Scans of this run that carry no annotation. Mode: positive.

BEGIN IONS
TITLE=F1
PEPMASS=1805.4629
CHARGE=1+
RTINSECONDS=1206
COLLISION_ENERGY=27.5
952.7510 100
951.7532 90
875.7216 44
1287.2599 41
647.5070 40
1142.3813 39
575.8126 35
730.0089 33
559.6786 31
203.1662 27
166.2118 20
END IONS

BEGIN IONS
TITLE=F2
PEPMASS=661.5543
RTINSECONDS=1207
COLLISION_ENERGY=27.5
293.2102 100
91.9486 63
91.9545 48
309.3708 31
93.0371 30
266.2998 28
295.9131 26
157.8244 26
183.1631 26
76.0985 24
94.9217 24
57.9971 22
55.8899 22
59.0908 21
END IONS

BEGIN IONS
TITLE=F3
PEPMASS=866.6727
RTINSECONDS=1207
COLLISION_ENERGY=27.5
91.9538 100
612.7927 42
434.7718 31
64.1173 31
111.2073 30
95.5864 29
66.6551 29
103.8280 29
END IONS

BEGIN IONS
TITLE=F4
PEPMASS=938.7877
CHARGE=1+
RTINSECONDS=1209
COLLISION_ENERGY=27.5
91.9487 100
91.9550 71
409.2429 37
285.7336 34
330.9878 33
79.0538 32
END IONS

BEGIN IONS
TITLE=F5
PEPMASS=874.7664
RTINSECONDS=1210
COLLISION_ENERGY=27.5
91.9494 100
184.0739 47
95.0855 40
836.2442 40
252.2810 39
341.7328 38
69.0704 36
675.5723 35
383.3468 34
240.8655 34
197.8333 33
END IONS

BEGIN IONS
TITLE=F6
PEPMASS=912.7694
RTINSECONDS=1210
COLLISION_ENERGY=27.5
91.9502 100
135.0030 48
141.8202 22
97.1017 20
132.1596 19
73.8865 18
END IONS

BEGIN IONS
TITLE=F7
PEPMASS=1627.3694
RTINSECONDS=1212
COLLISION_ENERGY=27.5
849.6933 100
850.7012 91
522.4602 81
825.7014 68
576.5116 67
521.4607 67
876.7180 60
875.7139 54
523.4661 52
577.5172 46
605.5485 45
549.4849 35
575.5053 34
799.6956 33
550.4959 29
800.6813 27
578.5209 27
551.4984 25
237.2223 22
265.2539 20
588.0776 19
121.1011 17
513.8967 17
183.1739 15
182.8024 13
189.9957 13
197.8534 11
177.2017 10
END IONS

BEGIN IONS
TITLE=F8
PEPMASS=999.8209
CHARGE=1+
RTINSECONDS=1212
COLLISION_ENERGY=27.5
91.9502 100
95.0860 66
184.0743 66
81.0702 64
93.0705 42
121.1015 41
133.1021 39
119.0858 38
306.3177 34
91.0542 30
182.1397 26
END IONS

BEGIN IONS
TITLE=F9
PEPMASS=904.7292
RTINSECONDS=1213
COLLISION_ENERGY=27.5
904.7344 100
91.9489 88
91.9550 70
198.7627 33
END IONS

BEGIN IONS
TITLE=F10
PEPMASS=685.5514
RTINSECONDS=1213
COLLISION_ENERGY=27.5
317.2084 100
91.9533 51
685.5563 24
224.8942 20
245.9821 20
73.1009 20
217.8309 19
118.9977 19
73.9758 17
END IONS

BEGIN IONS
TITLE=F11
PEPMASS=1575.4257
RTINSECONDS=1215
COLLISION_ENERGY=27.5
799.6844 100
522.4611 90
523.4661 86
825.6932 84
496.4451 79
521.4581 74
550.4959 54
495.4446 45
497.4519 44
578.5288 42
549.4897 40
551.5012 40
524.4761 39
577.5259 31
773.6659 27
109.1014 25
266.2580 22
579.5304 21
984.8579 21
543.4433 21
525.4802 18
782.7043 17
548.4818 17
636.1573 15
265.2536 13
186.2471 13
353.6932 13
123.1172 12
138.6254 11
135.1170 10
176.6233 10
137.1321 9
149.5416 8
121.1010 8
138.9786 8
123.8046 8
END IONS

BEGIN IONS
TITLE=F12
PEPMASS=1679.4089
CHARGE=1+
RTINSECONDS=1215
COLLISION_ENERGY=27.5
901.7254 100
927.7432 92
928.7466 76
902.7292 67
875.7084 23
799.6809 18
647.5028 15
645.4930 14
597.4909 14
876.7247 13
1037.1648 12
773.6621 11
1255.6927 11
1486.5914 10
800.6860 10
779.6547 9
533.2677 9
339.2910 8
576.5128 8
412.0464 8
449.9572 7
165.2919 6
182.8889 6
118.4471 5
164.0572 5
END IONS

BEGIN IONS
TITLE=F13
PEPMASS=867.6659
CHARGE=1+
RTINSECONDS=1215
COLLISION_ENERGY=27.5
799.6808 100
91.9531 14
517.4263 10
495.4407 9
90.9772 8
571.4703 7
521.4553 6
577.5169 6
543.4374 6
599.5026 5
549.4957 5
701.7826 5
253.0819 4
246.2901 4
END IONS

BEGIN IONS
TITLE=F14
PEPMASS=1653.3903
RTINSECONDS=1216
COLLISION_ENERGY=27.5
901.7277 100
902.7308 86
875.7172 37
876.7197 27
576.5101 24
550.4943 23
577.5140 21
551.5025 19
575.5052 18
549.4780 16
548.4797 16
521.4583 15
602.5325 13
573.4769 12
765.8127 12
571.4745 11
298.5434 11
634.2003 11
523.8610 10
546.5699 10
605.3651 10
547.4715 10
456.2405 9
386.5064 9
285.0159 8
123.1165 8
266.2599 8
161.2682 6
END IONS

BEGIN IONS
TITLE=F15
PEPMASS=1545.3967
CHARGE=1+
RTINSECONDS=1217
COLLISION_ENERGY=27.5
495.4424 100
521.4579 50
496.4458 40
523.4737 40
577.5206 35
549.4899 29
551.5048 29
522.4620 22
467.4117 19
578.5238 18
524.4773 18
552.5087 14
109.1016 12
183.1749 12
550.4929 12
239.2376 8
211.2064 8
265.2532 7
468.4157 6
123.1172 6
137.1326 3
END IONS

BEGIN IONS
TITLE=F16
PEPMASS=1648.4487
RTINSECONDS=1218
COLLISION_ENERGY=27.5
549.4956 100
523.4797 64
521.4631 62
495.4414 60
575.5092 59
537.0643 41
336.9395 41
508.7018 38
339.2896 37
265.0895 33
265.0634 33
152.6574 33
299.8380 32
241.8711 29
115.7446 25
161.3270 24
138.2360 22
126.0033 20
END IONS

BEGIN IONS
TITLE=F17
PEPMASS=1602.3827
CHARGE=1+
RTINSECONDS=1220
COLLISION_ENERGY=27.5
851.7128 100
852.7162 93
825.6976 76
826.7006 66
799.6815 50
800.6851 41
773.6645 23
774.6699 18
597.4876 12
569.4561 12
571.4709 12
521.4594 8
543.4369 8
549.4874 8
517.4257 8
598.4904 8
547.4747 8
575.5054 7
570.4562 6
495.4467 6
595.4745 6
572.4797 5
523.4760 5
545.4603 5
544.4487 4
599.5051 4
623.5029 4
522.4667 3
550.4974 3
625.5258 3
548.4825 3
573.4928 3
576.5123 3
END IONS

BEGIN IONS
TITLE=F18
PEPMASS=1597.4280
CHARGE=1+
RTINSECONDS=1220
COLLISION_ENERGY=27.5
549.4891 100
521.4582 94
575.5054 88
495.4424 72
547.4736 69
523.4739 54
550.4925 49
548.4774 43
576.5084 42
522.4628 38
496.4454 34
577.5206 31
524.4788 25
551.5069 21
603.5369 21
573.4888 20
601.5164 20
578.5259 18
123.1174 16
604.5410 15
211.2061 15
135.1175 14
602.5289 14
237.2223 14
121.1011 13
467.4121 13
265.2531 13
519.4444 13
183.1743 12
574.4948 11
137.1324 10
552.5095 10
239.2376 9
263.2374 7
149.1324 7
439.3870 7
END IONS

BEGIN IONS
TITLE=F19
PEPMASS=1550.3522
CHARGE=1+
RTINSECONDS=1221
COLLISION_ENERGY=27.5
799.6813 100
800.6843 94
773.6654 55
774.6680 49
517.4238 14
495.4438 11
543.4393 10
599.5031 7
545.4586 6
521.4576 6
518.4309 6
496.4480 6
544.4484 5
577.5238 5
551.5071 4
571.4756 4
523.4771 4
573.4886 4
578.5270 3
END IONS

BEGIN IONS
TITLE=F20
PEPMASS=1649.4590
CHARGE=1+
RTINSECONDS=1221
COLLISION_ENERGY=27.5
575.5055 100
549.4900 88
547.4734 62
576.5098 49
601.5209 48
521.4592 40
573.4913 37
550.4941 29
523.4755 24
602.5188 23
522.4636 22
603.5383 22
548.4771 21
339.2908 17
574.4962 17
121.1011 16
524.4807 15
135.1169 14
265.2538 14
263.2385 14
604.5408 13
577.5230 12
495.4417 12
123.1168 11
237.2221 10
496.4430 9
245.2274 9
137.1326 8
211.2065 8
599.5072 7
311.2602 6
519.4441 6
149.1325 6
219.2108 6
239.2365 5
836.7186 5
END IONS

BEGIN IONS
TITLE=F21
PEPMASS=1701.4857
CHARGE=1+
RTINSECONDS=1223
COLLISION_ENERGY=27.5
575.5041 100
601.5229 59
549.4898 54
573.4920 36
547.4775 20
599.5095 14
135.1166 14
1213.2706 13
311.2592 12
121.1009 11
263.2376 11
929.7778 11
339.2937 11
1665.6686 10
995.9158 9
245.2262 9
841.3560 9
478.5699 9
123.1169 9
770.6978 9
362.1736 8
607.6042 8
386.6498 8
648.6367 8
264.9200 7
410.1801 7
163.1454 7
237.2224 6
145.0261 6
140.3475 6
146.8765 6
137.1327 5
136.0710 5
122.3036 5
END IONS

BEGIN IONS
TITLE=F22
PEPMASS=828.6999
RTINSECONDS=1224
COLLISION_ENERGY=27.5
828.7073 100
91.9542 49
91.9478 32
295.8481 14
286.9780 10
372.9129 10
108.1472 9
116.0783 9
329.0477 9
265.7986 9
85.1017 8
83.9217 8
END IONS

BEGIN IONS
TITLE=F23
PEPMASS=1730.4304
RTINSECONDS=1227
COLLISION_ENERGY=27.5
927.7468 100
953.7631 47
901.7321 22
825.6971 20
1176.5864 19
568.7537 16
375.7149 13
397.5770 13
225.4841 10
120.5219 7
END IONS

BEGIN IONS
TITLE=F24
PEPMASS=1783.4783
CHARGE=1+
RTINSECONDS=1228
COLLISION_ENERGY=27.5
927.7456 100
928.7522 50
953.7607 46
954.7614 37
877.7294 32
599.5052 22
878.7301 19
645.4874 15
851.7191 12
671.5118 12
649.5222 10
902.7329 10
351.2327 9
673.5119 9
903.7652 9
623.5024 9
647.5002 8
END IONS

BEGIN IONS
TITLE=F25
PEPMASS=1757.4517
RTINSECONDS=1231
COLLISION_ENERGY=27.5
927.7444 100
901.7314 76
928.7563 46
877.7236 44
851.7150 36
902.7386 31
470.9999 29
348.3498 25
285.4376 24
390.0401 23
266.6595 22
241.5645 22
206.0272 22
247.8197 20
170.4937 17
END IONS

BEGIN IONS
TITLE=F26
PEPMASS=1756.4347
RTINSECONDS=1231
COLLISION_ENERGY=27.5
927.7430 100
576.5070 86
575.5053 85
549.4924 74
901.7318 62
339.2918 59
601.5211 53
1417.2340 51
121.1013 47
1439.8900 45
603.5354 45
135.1168 42
568.5580 39
182.4136 32
199.4066 30
223.1701 29
184.5603 28
123.0590 23
128.7456 21
END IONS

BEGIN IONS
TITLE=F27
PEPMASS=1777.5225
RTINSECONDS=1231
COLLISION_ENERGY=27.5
1078.7166 100
1380.3785 90
1337.9805 86
575.5091 85
857.9598 83
577.5237 81
623.5048 74
764.7442 71
394.5042 64
339.2928 63
332.7302 58
356.6734 55
194.8426 53
189.8369 50
144.1987 38
END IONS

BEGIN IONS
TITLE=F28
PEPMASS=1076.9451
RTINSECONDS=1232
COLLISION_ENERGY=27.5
264.2695 100
184.0740 61
91.9515 25
262.2530 7
252.2703 7
282.2810 6
614.6218 5
641.8851 5
933.7702 5
86.0967 5
542.1635 5
312.6789 5
808.6577 4
END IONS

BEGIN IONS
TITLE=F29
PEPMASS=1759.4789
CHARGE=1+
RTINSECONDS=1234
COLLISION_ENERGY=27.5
903.7433 100
877.7281 86
904.7457 60
878.7304 45
929.7576 22
621.4885 18
930.7607 13
623.5070 10
597.4912 9
851.7147 8
649.5204 8
575.5024 7
650.5207 7
571.4724 7
622.4899 6
599.5091 6
339.2915 5
549.4891 5
311.2585 4
852.7173 4
595.4731 4
647.5002 4
1234.7650 3
434.7148 3
625.5195 3
329.2480 3
575.4076 3
435.5726 3
END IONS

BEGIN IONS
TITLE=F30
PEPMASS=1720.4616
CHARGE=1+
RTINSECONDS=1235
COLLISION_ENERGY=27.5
903.7388 100
904.7524 69
929.7581 59
877.7305 47
930.7623 38
866.7358 24
839.7094 23
865.7407 22
840.7253 22
886.7996 22
647.4944 21
597.4902 19
600.6336 19
789.5638 18
194.4283 16
514.9608 16
385.9282 15
369.8845 15
313.2809 14
223.6262 13
198.1151 11
123.8586 11
191.5607 11
END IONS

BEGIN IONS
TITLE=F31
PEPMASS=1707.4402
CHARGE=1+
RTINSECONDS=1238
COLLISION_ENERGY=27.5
576.5122 100
575.5073 78
604.5374 64
549.4877 57
877.7324 55
577.5195 55
904.7432 52
550.4940 49
603.5402 48
1188.8429 44
903.7468 41
265.2533 37
521.4729 34
611.1392 33
256.4153 30
263.8326 30
126.4613 26
199.1604 26
207.4080 26
132.4314 20
END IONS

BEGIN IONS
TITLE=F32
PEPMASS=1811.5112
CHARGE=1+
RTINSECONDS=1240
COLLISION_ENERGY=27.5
929.7590 100
930.7715 52
239.0958 50
903.7463 48
980.7825 44
853.7257 36
904.7487 29
1145.9509 28
225.0426 28
299.0638 23
485.6639 22
314.3011 22
536.2502 20
192.0970 17
192.5840 15
167.4739 13
150.9339 13
END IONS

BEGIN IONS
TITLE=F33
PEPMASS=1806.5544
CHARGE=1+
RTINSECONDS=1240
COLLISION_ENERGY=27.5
339.2905 100
603.5400 75
880.7507 60
544.7552 45
600.6760 41
522.8519 38
135.1172 33
END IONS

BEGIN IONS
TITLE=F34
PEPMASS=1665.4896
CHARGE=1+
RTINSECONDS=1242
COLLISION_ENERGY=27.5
853.7278 100
854.7311 71
834.7567 61
835.7601 39
592.5310 14
571.4707 11
570.5487 11
549.4891 9
597.4875 6
599.5039 6
575.5037 6
593.5349 5
577.5193 5
571.5541 4
550.4926 4
598.4919 4
572.4773 4
523.4710 3
545.4541 3
625.5159 3
END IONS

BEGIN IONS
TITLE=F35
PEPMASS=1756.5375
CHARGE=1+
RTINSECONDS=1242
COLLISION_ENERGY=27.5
603.5360 100
577.5217 92
575.5054 79
339.2908 79
549.4885 66
625.5203 47
265.2529 45
601.5200 39
604.5369 35
578.5240 31
121.1010 29
135.1165 28
576.5130 27
627.5381 26
550.4961 22
340.2952 19
651.5370 19
203.1793 19
602.5269 18
205.1957 16
313.2754 15
133.1011 15
149.1325 14
287.2375 13
123.1167 12
269.2260 11
337.2752 11
626.5272 11
271.2437 11
1505.1342 10
175.1484 10
237.2217 10
247.2422 10
629.5538 9
1366.4779 9
955.5212 9
END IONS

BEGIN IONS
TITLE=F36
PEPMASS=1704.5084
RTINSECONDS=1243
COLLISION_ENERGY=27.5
577.5221 100
549.4901 47
575.5053 44
603.5347 37
339.2904 33
523.4767 23
578.5315 21
599.5031 15
313.2759 15
551.5107 14
601.5229 13
265.2523 11
121.1015 11
625.5314 11
135.1169 10
550.4924 10
269.2254 9
340.2959 9
1016.7090 8
362.7803 8
445.1060 8
342.6066 7
203.1799 7
149.1321 7
119.0855 6
318.0857 6
133.1014 6
328.2117 6
159.1170 6
237.2224 6
123.1168 5
131.2221 4
131.7729 4
END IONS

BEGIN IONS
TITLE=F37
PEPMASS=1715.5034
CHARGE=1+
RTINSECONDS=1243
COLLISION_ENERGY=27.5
903.7413 100
602.5269 87
601.5225 84
604.5417 65
880.7530 58
603.5330 56
882.7544 45
570.5546 42
856.7465 40
881.7585 34
855.7443 33
571.5544 30
1683.7300 23
1681.8453 20
577.5244 19
121.1015 18
265.2549 17
523.4874 15
300.9338 14
333.6577 13
153.1627 11
END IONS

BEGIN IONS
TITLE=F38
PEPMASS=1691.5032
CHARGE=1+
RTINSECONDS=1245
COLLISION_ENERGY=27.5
879.7435 100
834.7555 39
597.4877 10
575.5073 9
623.5021 6
592.5374 6
577.5245 5
570.5507 4
625.5214 4
603.5396 4
601.5231 4
576.5093 3
599.5057 3
END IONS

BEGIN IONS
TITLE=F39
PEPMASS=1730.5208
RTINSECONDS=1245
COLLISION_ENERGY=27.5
577.5204 100
575.5073 53
603.5364 39
339.2906 37
549.4875 36
601.5220 36
578.5269 30
625.5183 24
265.2534 18
121.1010 17
523.4760 16
627.5389 16
313.2749 13
576.5132 12
135.1170 11
123.1168 11
239.2376 11
599.5085 11
551.5095 11
133.1014 11
149.1329 9
651.5384 9
604.5417 8
1223.8151 8
205.1947 7
900.9928 7
203.1801 7
820.3668 7
917.7684 6
839.8527 6
340.2903 6
119.0858 6
274.9002 5
241.7683 5
201.1635 5
151.1485 5
END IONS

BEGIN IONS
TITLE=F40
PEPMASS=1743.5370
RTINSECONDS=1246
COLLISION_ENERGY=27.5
930.7651 100
929.7596 62
931.7660 41
603.5410 32
1138.7648 27
264.2697 26
328.5031 20
328.8394 19
184.2186 17
207.4780 16
126.2629 13
END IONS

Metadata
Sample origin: Mus musculus
Instrument: Thermo Q Exactive Orbitrap
Treatment: dimethyl fumarate
Material: blood plasma
Medium: linoleic acid-enriched diet
This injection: chromatography: Reversed phase; Thermo Acclaim C30 (150 x 2.1mm,3um); diet: LA; sample source: Plasma
Dataset: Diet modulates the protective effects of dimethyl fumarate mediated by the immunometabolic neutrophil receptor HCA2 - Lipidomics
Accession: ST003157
